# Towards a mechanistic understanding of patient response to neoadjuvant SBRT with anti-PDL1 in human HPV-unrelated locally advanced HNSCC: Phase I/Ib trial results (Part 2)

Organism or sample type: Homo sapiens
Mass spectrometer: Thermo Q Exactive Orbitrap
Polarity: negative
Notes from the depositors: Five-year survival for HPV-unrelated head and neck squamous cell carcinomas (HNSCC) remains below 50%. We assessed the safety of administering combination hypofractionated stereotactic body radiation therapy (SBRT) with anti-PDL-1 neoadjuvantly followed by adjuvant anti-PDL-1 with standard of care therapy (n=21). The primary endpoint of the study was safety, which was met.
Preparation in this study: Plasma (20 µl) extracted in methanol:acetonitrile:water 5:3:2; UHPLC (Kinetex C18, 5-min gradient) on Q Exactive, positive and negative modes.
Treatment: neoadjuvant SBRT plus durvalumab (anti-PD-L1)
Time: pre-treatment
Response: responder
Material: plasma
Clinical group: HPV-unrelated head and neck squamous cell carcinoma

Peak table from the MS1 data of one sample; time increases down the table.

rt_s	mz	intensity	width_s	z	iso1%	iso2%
134	261.064	3.2e4	16	-	-	-
134	209.046	2.9e4	9	-	-	-
134	203.068	2.7e4	13	-	-	-
134	238.073	2.5e4	5	-	-	-
135	114.018	2.7e4	19	-	-	-
135	158.010	1.7e5	17	-	-	-
135	190.036	1.6e5	19	-	-	-
135	154.027	1.4e5	1	-	-	-
135	171.041	1.4e5	17	-	-	-
135	129.032	1.3e5	17	-	-	-
135	105.032	1.2e5	14	-	-	-
135	155.023	1.2e5	18	-	-	-
135	67.029	1.0e5	17	-	-	-
135	210.078	9.9e4	28	-	-	-
135	165.020	9.3e4	17	-	-	-
135	145.027	9.0e4	18	-	-	-
135	208.062	9.0e4	17	-	-	-
135	237.089	8.7e4	18	-	-	-
135	201.052	8.5e4	17	-	-	-
135	109.998	8.5e4	14	-	-	-
135	239.068	8.3e4	16	-	-	-
135	93.027	8.2e4	17	-	-	-
135	185.033	7.4e4	18	-	-	-
135	117.027	7.3e4	17	-	-	-
135	224.057	7.2e4	17	-	-	-
135	77.013	6.9e4	13	-	-	-
135	168.043	6.8e4	16	-	-	-
135	118.014	6.6e4	17	-	-	-
135	252.064	6.4e4	17	-	-	-
135	109.022	5.7e4	18	-	-	-
135	208.026	5.0e4	17	-	-	-
135	109.027	4.9e4	11	-	-	-
135	171.018	4.8e4	17	-	-	-
135	253.809	4.7e4	16	-	-	-
135	148.001	4.7e4	14	-	-	-
135	226.084	4.4e4	20	-	-	-
135	243.063	4.4e4	16	-	-	-
135	196.050	4.4e4	17	-	-	-
135	164.033	4.3e4	19	-	-	-
135	227.032	4.3e4	17	-	-	-
135	161.033	4.2e4	18	-	-	-
135	180.040	4.0e4	18	-	-	-
135	140.045	4.0e4	26	-	-	-
135	208.050	3.9e4	18	-	-	-
135	137.009	3.9e4	18	-	-	-
135	157.038	3.8e4	17	-	-	-
135	96.031	3.8e4	17	-	-	-
135	211.062	3.8e4	17	-	-	-
135	157.027	3.6e4	7	-	-	-
135	179.023	3.3e4	17	-	-	-
135	260.069	3.2e4	7	-	-	-
135	104.000	3.1e4	19	-	-	-
135	224.032	3.0e4	24	-	-	-
135	135.006	3.0e4	1	-	-	-
135	126.008	2.9e4	19	-	-	-
135	186.053	2.9e4	8	-	-	-
135	236.057	2.9e4	18	-	-	-
135	211.049	2.9e4	16	-	-	-
135	164.057	2.8e4	15	-	-	-
135	161.022	2.7e4	11	-	-	-
135	195.054	2.7e4	9	-	-	-
135	164.009	2.6e4	11	-	-	-
135	189.060	2.6e4	3	-	-	-
135	143.043	2.5e4	3	-	-	-
135	205.026	2.4e4	8	-	-	-
135	277.059	2.3e4	5	-	-	-
136	121.998	1.6e5	15	-	-	-
136	114.008	1.3e5	8	-	-	-
136	132.006	1.2e5	17	-	-	-
136	80.024	7.9e4	17	-	-	-
136	85.003	6.2e4	15	-	-	-
136	160.033	6.0e4	17	-	-	-
136	135.038	5.7e4	19	-	-	-
136	112.998	4.7e4	20	-	-	-
136	109.014	4.5e4	20	-	-	-
136	136.998	3.4e4	18	-	-	-
136	188.045	3.2e4	17	-	-	-
136	192.015	3.1e4	8	-	-	-
136	212.021	2.7e4	17	-	-	-
136	166.040	2.7e4	4	-	-	-
136	137.993	2.7e4	2	-	-	-
136	185.070	2.6e4	3	-	-	-
136	112.003	2.4e4	3	-	-	-
136	131.024	2.3e4	1	-	-	-
136	215.057	2.3e4	2	-	-	-
136	116.011	2.0e4	4	-	-	-
136	225.089	1.2e5	29	-	-	-
136	199.073	1.1e5	27	-	-	-
136	152.045	5.9e4	21	-	-	-
136	117.008	4.9e4	17	-	-	-
136	72.992	4.1e4	20	-	-	-
136	125.009	3.3e4	9	-	-	-
136	240.052	3.0e4	5	-	-	-
136	83.000	2.9e4	18	-	-	-
138	365.218	1.0e5	18	-	-	-
138	453.271	8.2e4	41	-	-	-
138	185.154	7.0e4	1	-	-	-
138	443.242	3.6e4	16	-	-	-
138	150.049	2.3e4	4	-	-	-
138	170.058	2.3e4	2	-	-	-
138	278.079	2.8e4	3	-	-	-
138	176.093	2.2e4	2	-	-	-
139	154.027	1.2e5	8	-	-	-
139	183.054	8.3e4	17	-	-	-
139	145.038	8.1e4	17	-	-	-
139	142.022	7.7e4	17	-	-	-
139	171.050	6.5e4	17	-	-	-
139	187.049	5.7e4	18	-	-	-
139	240.063	5.3e4	14	-	-	-
139	194.034	4.3e4	17	-	-	-
139	140.012	4.2e4	17	-	-	-
139	195.067	3.9e4	13	-	-	-
139	159.049	3.5e4	20	-	-	-
139	172.014	2.8e4	18	-	-	-
139	232.037	2.7e4	22	-	-	-
139	195.054	2.5e4	7	-	-	-
139	186.005	2.1e4	2	-	-	-
139	176.033	1.9e4	4	-	-	-
139	195.030	4.4e4	18	-	-	-
139	181.039	3.6e4	17	-	-	-
139	92.013	3.6e4	23	-	-	-
139	196.038	3.0e4	18	-	-	-
139	197.082	3.0e4	8	-	-	-
139	215.057	2.8e4	6	-	-	-
139	198.061	2.6e4	4	-	-	-
139	275.080	2.4e4	4	-	-	-
139	263.080	2.4e4	9	-	-	-
139	247.048	2.4e4	3	-	-	-
139	135.006	2.3e4	3	-	-	-
139	200.045	2.2e4	2	-	-	-
139	254.043	2.2e4	3	-	-	-
139	367.261	2.1e4	3	-	-	-
140	468.289	3.1e4	17	-	-	-
140	151.061	2.7e4	20	-	-	-
140	260.069	2.4e4	19	-	-	-
140	454.273	2.4e4	19	-	-	-
141	120.032	1.9e4	5	-	-	-
143	240.100	3.7e4	19	-	-	-
143	176.093	2.8e4	10	-	-	-
143	377.289	2.4e4	16	-	-	-
143	279.111	2.4e4	4	-	-	-
143	112.986	2.3e4	7	-	-	-
143	256.059	2.1e4	4	-	-	-
143	215.104	1.9e4	3	-	-	-
143	136.033	1.8e4	4	-	-	-
143	192.015	2.4e4	5	-	-	-
143	164.009	1.9e4	3	-	-	-
144	172.070	2.8e4	18	-	-	-
144	129.045	2.3e4	21	-	-	-
144	247.073	2.0e4	10	-	-	-
144	297.243	4.2e4	4	-	-	-
144	157.027	3.3e4	7	-	-	-
144	299.259	2.8e4	2	-	-	-
144	209.046	2.4e4	14	-	-	-
144	175.037	2.2e4	2	-	-	-
144	148.070	1.9e4	6	-	-	-
144	407.265	1.7e4	5	-	-	-
144	275.080	2.2e4	8	-	-	-
144	122.071	1.8e4	3	-	-	-
144	88.005	1.7e4	4	-	-	-
145	131.023	2.6e4	6	-	-	-
145	193.051	2.1e4	5	-	-	-
145	169.034	2.0e4	22	-	-	-
145	467.286	7.5e4	22	-	-	-
146	225.185	8.9e4	2	-	-	-
146	255.063	1.9e4	7	-	-	-
146	141.029	1.8e4	7	-	-	-
146	214.109	1.5e4	2	-	-	-
146	115.050	1.7e4	2	-	-	-
147	500.278	3.8e4	4	-	-	-
148	203.068	1.7e4	6	-	-	-
148	195.054	1.8e4	5	-	-	-
148	826.560	1.7e4	3	-	-	-
148	276.100	1.6e4	3	-	-	-
148	277.096	1.5e4	3	-	-	-
149	193.039	1.9e4	7	-	-	-
149	191.020	2.0e4	11	-	-	-
149	131.023	1.8e4	5	-	-	-
149	212.021	1.8e4	6	-	-	-
149	226.060	1.7e4	6	-	-	-
149	198.029	1.6e4	5	-	-	-
149	215.057	1.5e4	6	-	-	-
149	117.032	1.5e4	6	-	-	-
149	114.008	7.8e4	5	-	-	-
149	186.053	1.8e4	5	-	-	-
151	261.064	1.9e4	9	-	-	-
151	213.185	1.2e5	2	-	-	-
151	112.985	2.3e4	16	-	-	-
151	150.041	1.4e4	3	-	-	-
151	211.049	1.3e4	3	-	-	-
153	139.050	1.5e4	3	-	-	-
153	327.233	1.3e5	2	-	-	-
153	154.027	7.2e4	5	-	-	-
154	121.028	1.9e4	9	-	-	-
154	476.278	6.3e4	3	-	-	-
154	803.564	4.6e4	7	-	-	-
154	850.560	4.3e4	5	1	34	-
154	747.566	3.5e4	12	-	-	-
154	761.581	3.2e4	23	-	-	-
154	828.575	3.1e4	24	-	-	-
154	817.579	3.0e4	12	-	-	-
154	391.305	2.9e4	24	-	-	-
154	136.890	2.5e4	7	-	-	-
154	366.268	2.5e4	8	-	-	-
154	377.300	2.4e4	24	-	-	-
154	534.408	2.2e4	6	-	-	-
154	826.561	2.2e4	5	-	-	-
154	214.109	2.0e4	5	-	-	-
154	325.184	1.9e4	6	-	-	-
154	164.082	1.7e4	7	-	-	-
154	193.051	1.7e4	15	-	-	-
154	468.289	1.7e4	3	-	-	-
154	247.073	1.7e4	4	-	-	-
154	255.100	1.7e4	5	-	-	-
154	189.060	1.4e4	5	-	-	-
154	253.048	1.4e4	4	-	-	-
154	203.093	1.3e4	4	-	-	-
154	114.008	7.1e4	12	-	-	-
154	109.027	1.6e4	3	-	-	-
154	104.000	1.4e4	5	-	-	-
154	162.053	1.4e4	9	-	-	-
155	134.893	7.3e4	8	-	-	-
155	112.986	2.2e4	24	-	-	-
155	172.014	1.8e4	11	-	-	-
155	187.098	1.7e4	5	-	-	-
155	215.104	1.6e4	5	-	-	-
155	170.071	1.5e4	7	-	-	-
155	122.071	1.4e4	6	-	-	-
155	196.038	1.3e4	10	-	-	-
155	174.054	1.2e4	5	-	-	-
156	295.807	1.5e4	13	-	-	-
158	210.065	1.6e4	4	-	-	-
158	96.031	1.5e4	6	-	-	-
160	139.014	1.6e4	3	-	-	-
160	255.100	1.0e4	2	-	-	-
160	885.550	1.1e5	8	1	48	-
160	557.497	4.4e4	2	-	-	-
160	509.361	1.9e4	14	-	-	-
160	855.595	1.9e4	8	-	-	-
160	214.109	1.3e4	2	-	-	-
160	203.068	1.0e4	3	-	-	-
161	179.023	1.7e4	3	-	-	-
161	197.065	1.2e4	8	-	-	-
161	329.248	6.2e4	2	-	-	-
162	127.016	1.3e4	3	-	-	-
162	154.027	6.3e4	2	-	-	-
162	232.037	1.6e4	4	-	-	-
162	275.080	1.4e4	7	-	-	-
162	235.037	1.3e4	4	-	-	-
163	210.065	1.4e4	6	-	-	-
163	109.027	1.4e4	6	-	-	-
163	178.036	1.2e4	5	-	-	-
163	174.049	1.8e4	3	-	-	-
163	191.020	1.4e4	2	-	-	-
163	122.054	1.4e4	6	-	-	-
163	468.289	1.3e4	5	-	-	-
163	174.005	1.3e4	4	-	-	-
163	127.000	2.1e4	23	-	-	-
163	115.050	1.7e4	26	-	-	-
163	136.998	1.5e4	7	-	-	-
163	279.111	1.3e4	8	-	-	-
164	231.063	2.0e4	34	-	-	-
164	792.532	1.8e4	17	-	-	-
164	851.564	1.7e4	7	-	-	-
164	179.021	1.6e4	13	-	-	-
164	198.029	1.4e4	6	-	-	-
164	816.576	5.6e4	9	-	-	-
164	854.591	3.4e4	23	-	-	-
164	868.607	2.9e4	26	1	46	-
164	864.575	2.7e4	25	-	-	-
164	254.116	1.5e4	6	-	-	-
164	284.267	1.4e4	3	-	-	-
164	748.569	1.4e4	7	-	-	-
165	215.104	1.5e4	14	-	-	-
165	176.093	1.4e4	9	-	-	-
165	154.027	5.9e4	4	-	-	-
165	170.071	1.8e4	8	-	-	-
165	172.014	1.7e4	12	-	-	-
165	187.098	1.5e4	15	-	-	-
165	235.037	1.4e4	3	-	-	-
165	215.057	1.3e4	5	-	-	-
165	87.007	1.2e4	4	-	-	-
166	609.528	1.1e5	2	-	-	-
166	375.221	7.8e4	2	-	-	-
166	325.238	6.2e4	2	-	-	-
166	136.890	3.1e4	14	-	-	-
167	445.332	2.7e4	3	-	-	-
167	260.069	1.2e4	5	-	-	-
168	241.217	1.2e5	2	-	-	-
169	254.116	1.6e4	5	-	-	-
169	855.594	1.5e4	5	-	-	-
169	214.109	1.4e4	6	-	-	-
169	174.053	1.2e4	5	-	-	-
169	199.081	1.0e4	3	-	-	-
169	125.054	1.0e4	3	-	-	-
170	861.549	1.9e4	7	-	-	-
170	228.100	1.2e4	5	-	-	-
170	241.120	1.1e4	5	-	-	-
170	106.027	2.2e4	4	-	-	-
170	136.998	1.7e4	6	-	-	-
170	92.013	1.7e4	9	-	-	-
170	122.022	1.6e4	4	-	-	-
170	109.027	1.5e4	4	-	-	-
170	141.029	1.5e4	5	-	-	-
170	131.024	1.3e4	4	-	-	-
170	124.026	1.3e4	3	-	-	-
171	445.332	2.8e4	2	-	-	-
172	305.248	1.2e5	2	-	-	-
172	568.362	1.9e4	3	-	-	-
172	191.020	1.6e4	5	-	-	-
172	164.057	1.6e4	19	-	-	-
172	255.100	1.3e4	4	-	-	-
172	265.148	1.6e4	15	-	-	-
172	110.043	1.5e4	7	-	-	-
172	140.985	1.3e4	5	-	-	-
172	158.911	1.3e4	3	-	-	-
173	122.071	1.3e4	7	-	-	-
174	114.008	7.6e4	12	-	-	-
174	181.015	1.3e4	5	-	-	-
174	267.233	6.8e4	2	-	-	-
175	109.027	2.1e4	8	-	-	-
176	166.025	2.0e4	8	-	-	-
176	174.054	1.9e4	8	-	-	-
176	188.033	1.8e4	7	-	-	-
176	212.021	1.8e4	5	-	-	-
176	277.095	1.7e4	4	-	-	-
176	134.011	1.7e4	6	-	-	-
176	224.045	1.6e4	2	-	-	-
176	236.032	1.4e4	2	-	-	-
176	278.116	1.8e4	12	-	-	-
176	136.998	1.8e4	2	-	-	-
176	276.100	1.7e4	3	-	-	-
176	215.057	1.6e4	7	-	-	-
176	131.024	2.1e4	2	-	-	-
176	127.016	1.8e4	9	-	-	-
176	122.022	1.7e4	4	-	-	-
176	88.005	1.3e4	4	-	-	-
177	172.070	2.4e4	9	-	-	-
177	114.008	8.6e4	4	-	-	-
177	196.038	2.0e4	9	-	-	-
177	104.000	2.0e4	9	-	-	-
177	161.022	1.8e4	3	-	-	-
177	179.020	1.6e4	7	-	-	-
178	331.264	6.2e4	2	-	-	-
179	127.016	2.0e4	2	-	-	-
179	828.575	2.0e4	5	-	-	-
179	92.013	1.8e4	5	-	-	-
179	170.071	1.6e4	14	-	-	-
179	168.056	1.4e4	3	-	-	-
180	106.027	3.1e4	8	-	-	-
180	217.047	2.4e4	11	-	-	-
180	145.022	2.0e4	16	-	-	-
180	277.096	2.0e4	6	-	-	-
180	110.023	2.0e4	4	-	-	-
180	255.063	1.8e4	20	-	-	-
180	520.392	3.4e4	8	-	-	-
180	792.531	2.5e4	6	-	-	-
180	850.560	2.2e4	2	-	-	-
180	176.093	1.9e4	7	-	-	-
180	122.071	1.5e4	8	-	-	-
180	268.095	1.5e4	5	-	-	-
181	249.053	2.3e4	16	-	-	-
181	191.020	2.0e4	6	-	-	-
181	186.053	1.6e4	6	-	-	-
181	534.408	2.5e4	13	-	-	-
181	197.065	2.0e4	12	-	-	-
181	215.104	2.0e4	8	-	-	-
181	214.109	1.9e4	3	-	-	-
181	189.060	1.7e4	4	-	-	-
181	265.148	1.7e4	4	-	-	-
181	172.070	3.2e4	3	-	-	-
181	366.268	3.1e4	8	-	-	-
181	174.049	2.5e4	10	-	-	-
181	377.289	2.4e4	2	-	-	-
181	182.034	2.4e4	15	-	-	-
181	291.111	2.4e4	4	-	-	-
181	199.081	2.2e4	2	-	-	-
181	162.053	2.1e4	7	-	-	-
181	240.052	1.9e4	5	-	-	-
181	278.116	1.8e4	4	-	-	-
181	262.048	1.7e4	3	-	-	-
181	842.591	1.6e4	4	-	-	-
182	376.297	1.9e5	15	-	-	-
182	568.772	4.0e4	14	-	-	-
182	817.579	2.5e4	5	-	-	-
182	365.342	2.3e4	3	-	-	-
182	311.295	6.2e4	3	-	-	-
182	228.064	1.8e4	2	-	-	-
182	122.054	1.7e4	5	-	-	-
183	122.022	1.6e4	4	-	-	-
184	127.015	2.1e4	8	-	-	-
184	112.986	3.5e4	10	-	-	-
184	152.009	2.4e4	2	-	-	-
184	236.057	2.1e4	11	-	-	-
184	173.029	2.0e4	2	-	-	-
185	109.027	2.8e4	5	-	-	-
185	126.008	2.6e4	12	-	-	-
186	351.221	1.5e5	3	1	19	-
186	417.340	2.8e4	1	-	-	-
186	198.065	2.4e4	3	-	-	-
